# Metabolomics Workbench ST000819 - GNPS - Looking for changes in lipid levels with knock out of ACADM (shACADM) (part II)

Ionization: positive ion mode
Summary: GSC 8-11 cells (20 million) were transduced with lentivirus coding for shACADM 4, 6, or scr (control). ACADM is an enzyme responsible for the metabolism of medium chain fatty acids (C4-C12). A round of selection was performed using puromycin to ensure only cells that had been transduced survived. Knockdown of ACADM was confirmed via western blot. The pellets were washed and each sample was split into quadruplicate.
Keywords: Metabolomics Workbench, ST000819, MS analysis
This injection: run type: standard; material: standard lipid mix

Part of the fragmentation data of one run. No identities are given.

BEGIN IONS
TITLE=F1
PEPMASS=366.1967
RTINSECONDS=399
88.1135 347
201.0453 74
279.0914 999
331.2425 36
331.9500 29
349.2139 22
349.2620 37
349.3128 51
366.2004 235
END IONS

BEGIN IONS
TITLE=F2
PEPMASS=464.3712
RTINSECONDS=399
74.0976 811
149.0251 38
341.0230 81
343.0147 110
363.2505 48
417.3166 51
431.0892 104
447.1145 172
447.3587 40
464.3687 999
END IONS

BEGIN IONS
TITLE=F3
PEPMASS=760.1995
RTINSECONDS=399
223.0632 89
266.9990 85
281.0506 122
297.0828 44
341.0172 158
355.0695 583
371.1006 755
429.0877 261
445.1196 300
760.1984 999
END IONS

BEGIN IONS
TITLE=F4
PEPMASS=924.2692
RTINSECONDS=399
281.0504 235
341.0169 261
355.0683 636
371.0997 830
429.0869 724
445.1188 649
503.1068 168
519.1375 161
889.2291 531
924.2636 999
END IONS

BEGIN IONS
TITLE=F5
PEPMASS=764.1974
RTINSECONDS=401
356.0697 45
357.0666 108
359.0632 44
371.0995 56
372.1019 51
373.0971 139
374.0996 52
375.0953 53
579.5330 999
764.1947 670
END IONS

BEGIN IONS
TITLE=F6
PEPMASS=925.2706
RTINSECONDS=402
355.0693 265
356.0702 188
371.1006 284
372.1021 203
429.0878 213
430.0895 196
445.1193 152
446.1201 162
890.2298 260
925.2645 999
END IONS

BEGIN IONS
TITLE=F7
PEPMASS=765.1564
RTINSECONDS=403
357.0691 34
358.0664 37
359.0671 17
372.1012 22
373.0980 41
374.0983 41
375.0967 24
579.5325 67
580.5359 347
765.1625 999
END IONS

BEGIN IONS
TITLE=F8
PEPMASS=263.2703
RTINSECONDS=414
82.9996 30
86.0978 137
101.0088 50
104.9931 26
132.1382 999
143.0552 74
146.1537 33
203.0748 42
203.1114 56
263.2693 316
END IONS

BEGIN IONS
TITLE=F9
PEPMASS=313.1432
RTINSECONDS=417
59.0633 94
91.0555 917
133.1031 50
149.0233 999
205.0843 372
229.1652 54
278.2229 101
295.2201 62
296.2263 222
313.1440 583
END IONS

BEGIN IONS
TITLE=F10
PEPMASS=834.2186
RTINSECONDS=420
223.0626 31
266.9987 25
281.0500 66
297.0822 23
341.0174 68
355.0688 248
371.1006 276
429.0873 129
445.1186 174
834.2177 999
END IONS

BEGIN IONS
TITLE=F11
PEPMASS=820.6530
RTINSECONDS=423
184.0730 106
762.5984 999
820.6526 190
END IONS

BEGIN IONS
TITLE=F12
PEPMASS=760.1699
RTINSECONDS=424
281.0454 112
281.0631 134
341.0190 148
355.0662 604
371.1014 999
429.0878 583
445.1135 388
574.5203 567
683.4592 140
760.1735 292
END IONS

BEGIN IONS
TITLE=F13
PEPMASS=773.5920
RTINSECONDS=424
184.0738 133
579.5317 27
601.5190 70
725.5063 112
762.5980 999
763.6015 34
773.5872 227
END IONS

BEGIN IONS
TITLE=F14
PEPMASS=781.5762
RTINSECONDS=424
492.2801 14
492.3409 195
532.3172 25
534.4979 11
579.5266 45
646.4296 54
646.4481 22
762.6019 29
779.0793 20
781.5740 999
END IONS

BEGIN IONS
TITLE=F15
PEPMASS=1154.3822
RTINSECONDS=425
184.0736 55
574.5139 646
725.5010 118
762.5392 52
762.5934 959
784.5724 789
784.6049 217
785.5670 70
1154.3818 999
END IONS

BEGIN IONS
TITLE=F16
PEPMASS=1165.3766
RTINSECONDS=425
535.5316 59
552.5449 60
601.5164 56
610.5884 287
611.5900 617
612.5904 760
613.5986 307
725.4995 108
784.5834 958
1165.3773 999
END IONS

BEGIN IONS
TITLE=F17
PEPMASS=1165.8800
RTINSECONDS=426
611.6016 18
612.5917 27
612.6107 18
613.6007 36
725.4995 47
725.5133 29
726.5178 39
784.5853 628
785.5839 339
1165.8785 999
END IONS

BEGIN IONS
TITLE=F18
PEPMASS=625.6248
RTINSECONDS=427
74.0987 211
252.2707 28
264.2678 240
282.2844 34
516.5085 61
534.5239 783
552.5344 299
625.6218 999
END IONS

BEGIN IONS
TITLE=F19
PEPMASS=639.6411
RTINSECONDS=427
88.1136 426
264.2680 78
282.2791 13
516.5123 19
534.5236 258
552.5330 120
639.6384 999
END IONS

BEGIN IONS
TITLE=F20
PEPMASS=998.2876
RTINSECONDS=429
281.0508 183
341.0175 166
355.0692 409
371.1003 563
429.0877 437
445.1192 443
503.1069 285
519.1382 105
963.2480 395
998.2823 999
END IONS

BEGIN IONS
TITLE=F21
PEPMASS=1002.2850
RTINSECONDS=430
355.0694 74
356.0703 61
357.0675 95
371.1010 89
372.1017 73
373.0996 118
431.0864 88
447.1179 81
967.2463 187
1002.2817 999
END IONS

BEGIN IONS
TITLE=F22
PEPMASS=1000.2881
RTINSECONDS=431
355.0696 141
371.1012 171
372.1015 84
373.0989 95
429.0881 106
431.0863 82
445.1195 98
447.1170 77
965.2481 207
1000.2831 999
END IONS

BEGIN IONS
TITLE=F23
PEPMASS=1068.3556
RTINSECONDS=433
88.1148 67
355.0736 33
371.1090 55
429.0895 37
589.1721 57
663.1835 57
737.2058 78
811.2341 119
1033.1907 33
1033.2935 999
END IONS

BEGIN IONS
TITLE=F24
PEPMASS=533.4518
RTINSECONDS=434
115.0219 28
143.0165 212
144.0193 60
329.2144 148
330.2168 210
516.4157 999
END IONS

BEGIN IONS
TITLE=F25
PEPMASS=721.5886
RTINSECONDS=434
579.5345 128
580.5366 999
END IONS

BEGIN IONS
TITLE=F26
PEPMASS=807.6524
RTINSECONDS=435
88.1155 20
537.3916 34
579.5327 999
580.5396 38
720.5536 707
807.6550 845
END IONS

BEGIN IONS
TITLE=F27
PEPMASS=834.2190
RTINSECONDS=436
223.0633 50
266.9980 39
281.0505 88
297.0817 39
341.0170 107
355.0701 344
371.1016 472
429.0892 194
445.1201 273
834.2173 999
END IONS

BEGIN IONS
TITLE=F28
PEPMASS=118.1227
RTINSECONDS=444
58.0690 173
72.0833 169
74.0627 41
86.0979 999
100.1136 55
101.1211 124
118.1233 956
END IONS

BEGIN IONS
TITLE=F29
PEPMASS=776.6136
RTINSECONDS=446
184.0724 116
445.1972 69
446.2053 95
715.4606 61
716.4586 901
734.4883 24
776.6117 999
END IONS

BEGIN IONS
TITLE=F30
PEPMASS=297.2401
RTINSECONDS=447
59.0628 141
121.1039 127
149.0230 200
196.1402 108
210.1533 112
261.2166 309
279.2151 161
279.2275 885
281.0472 251
297.2404 999
END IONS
